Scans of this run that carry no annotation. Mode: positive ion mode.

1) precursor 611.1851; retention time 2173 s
73.0474, 9 | 147.0649, 10 | 148.0647, 4 | 221.0820, 21 | 222.0843, 16 | 250.9707, 4 | 251.9637, 5 | 266.0208, 5 | 266.9991, 33 | 267.9977, 31 | 281.0506, 26 | 282.0511, 23 | 326.9665, 7 | 327.9596, 7 | 355.0681, 34 | 356.0694, 100 | 371.0950, 3 | 385.9608, 4 | 400.9861, 12 | 401.9831, 20 | 415.0347, 3 | 416.0301, 7 | 490.0577, 6 | 578.1125, 6

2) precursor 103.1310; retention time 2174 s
58.0662, 100 | 59.0708, 28 | 72.0804, 8 | 74.0970, 24 | 103.1286, 5

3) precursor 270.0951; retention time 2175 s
180.0539, 7 | 234.0684, 4 | 270.0949, 100

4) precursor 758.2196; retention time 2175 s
73.0440, 4 | 147.0584, 20 | 207.0278, 4 | 221.0790, 31 | 265.0248, 7 | 266.9966, 19 | 280.1627, 28 | 281.0570, 100 | 326.9584, 37 | 341.0165, 49 | 415.0231, 34 | 415.0505, 6 | 429.0906, 17 | 503.1090, 58 | 503.1214, 9

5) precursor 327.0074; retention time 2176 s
77.0345, 8 | 77.0405, 11 | 80.9786, 17 | 98.9841, 100 | 152.0594, 60 | 153.0702, 19 | 168.0561, 28 | 174.9932, 4 | 215.0199, 40 | 229.1032, 14 | 233.0322, 23

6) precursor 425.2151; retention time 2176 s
281.1463, 2 | 365.1859, 26 | 425.2163, 100

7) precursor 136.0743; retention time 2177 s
51.0261, 15 | 53.0064, 3 | 65.0409, 67 | 68.9827, 29 | 77.0395, 24 | 78.0329, 3 | 91.0562, 10 | 92.0541, 4 | 93.0573, 13 | 106.0634, 4 | 107.0729, 7 | 108.0056, 5 | 109.0106, 100 | 119.0390, 4 | 120.0801, 34 | 121.0893, 11

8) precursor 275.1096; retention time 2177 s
70.0648, 26 | 71.0734, 7 | 77.0400, 8 | 153.0683, 16 | 174.0565, 55 | 201.0448, 47 | 201.0533, 12 | 202.0487, 100 | 202.0614, 12 | 256.2520, 7 | 257.2594, 35 | 257.2820, 28

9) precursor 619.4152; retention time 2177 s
80.9500, 4 | 619.4174, 100

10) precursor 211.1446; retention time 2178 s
65.0373, 31 | 70.0639, 49 | 91.0559, 55 | 95.0835, 38 | 167.0613, 75 | 167.0695, 100 | 183.0802, 26 | 184.0840, 79 | 194.0682, 81

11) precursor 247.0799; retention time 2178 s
124.0873, 100 | 148.0709, 10 | 148.0859, 36 | 247.0763, 17

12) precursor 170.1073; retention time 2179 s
50.0202, 3 | 51.0248, 6 | 54.0404, 10 | 65.0408, 23 | 66.0510, 16 | 68.0521, 7 | 84.0824, 8 | 92.0470, 12 | 93.0562, 100 | 94.0624, 29 | 95.0690, 4 | 116.0589, 14 | 123.0644, 14 | 134.0641, 15 | 152.0634, 11

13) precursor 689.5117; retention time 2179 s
95.0876, 100

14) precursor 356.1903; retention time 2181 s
73.0488, 36 | 153.0636, 10 | 165.0772, 7 | 167.0833, 7 | 338.3440, 100

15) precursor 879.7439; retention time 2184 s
599.4711, 5 | 599.5057, 5 | 879.7385, 100

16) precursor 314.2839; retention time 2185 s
107.0782, 20 | 188.0284, 9 | 248.9896, 100 | 281.0633, 33

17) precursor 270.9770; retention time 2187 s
91.0600, 65 | 95.0822, 100 | 135.0022, 66 | 135.1006, 40 | 213.1112, 17 | 253.1802, 18

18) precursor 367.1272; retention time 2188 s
55.0614, 12 | 69.0735, 14 | 80.9483, 100 | 88.1134, 23 | 91.0562, 63 | 95.0871, 8 | 101.0561, 33 | 105.0711, 8 | 107.9666, 73 | 149.0283, 50 | 159.1200, 31 | 163.1420, 21 | 202.0462, 47 | 207.1035, 36 | 255.2109, 53 | 265.0456, 27 | 277.0875, 27 | 280.0879, 41 | 281.8543, 14 | 294.1168, 56 | 307.1112, 58 | 320.9995, 44 | 332.3329, 30

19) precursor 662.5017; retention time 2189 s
136.0536, 3 | 510.4918, 23 | 662.4950, 100

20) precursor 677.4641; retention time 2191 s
505.3402, 3 | 659.5789, 1 | 677.4683, 100

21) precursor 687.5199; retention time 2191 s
147.0680, 30 | 222.0852, 18 | 268.9888, 13 | 281.0492, 7 | 341.0294, 22 | 342.0180, 26 | 342.0334, 23 | 344.0056, 15 | 344.0209, 7 | 344.0331, 22 | 358.0662, 15 | 403.9794, 100 | 430.0961, 71 | 431.0938, 25 | 432.0899, 50

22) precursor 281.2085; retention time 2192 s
56.0591, 5 | 150.0292, 100 | 151.0332, 77 | 203.0508, 22

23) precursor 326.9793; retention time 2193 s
77.0404, 3 | 77.0456, 10 | 80.9753, 31 | 98.9869, 100 | 152.0641, 50 | 168.0618, 15 | 174.0152, 41 | 174.9987, 15 | 215.0229, 6 | 228.0932, 15 | 233.0371, 18 | 251.0519, 37

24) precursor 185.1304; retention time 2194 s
57.9369, 55 | 58.9455, 26 | 73.9284, 4 | 84.9463, 13 | 85.9371, 9 | 98.9619, 100 | 99.9680, 18 | 114.9586, 17 | 115.9641, 5 | 126.9671, 9 | 130.9493, 5 | 143.9578, 4 | 167.0702, 7

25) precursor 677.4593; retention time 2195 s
70.0656, 16 | 489.3456, 97 | 489.3694, 65 | 505.3462, 44 | 659.5776, 100

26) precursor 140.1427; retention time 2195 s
53.0408, 19 | 57.9364, 100 | 67.0419, 43 | 82.0541, 48 | 94.0253, 76 | 95.0605, 77

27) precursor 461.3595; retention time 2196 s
91.0573, 4 | 107.0841, 5 | 135.0793, 16 | 136.0817, 16 | 149.0210, 17 | 416.2169, 100

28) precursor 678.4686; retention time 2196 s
678.4669, 100 | 678.5136, 5 | 678.5480, 12 | 678.5944, 33 | 678.6313, 8

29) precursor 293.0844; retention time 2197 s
55.0551, 12 | 65.0419, 24 | 91.0562, 100 | 149.0241, 39 | 201.0419, 20

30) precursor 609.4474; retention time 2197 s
341.2138, 5 | 609.4512, 100

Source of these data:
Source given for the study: vinegar
MS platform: Agilent 5977B,  TripleTOF5600
Material: commercial vinegar
Title: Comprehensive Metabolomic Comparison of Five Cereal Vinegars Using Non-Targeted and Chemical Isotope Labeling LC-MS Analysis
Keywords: GC-MS, LC-MS
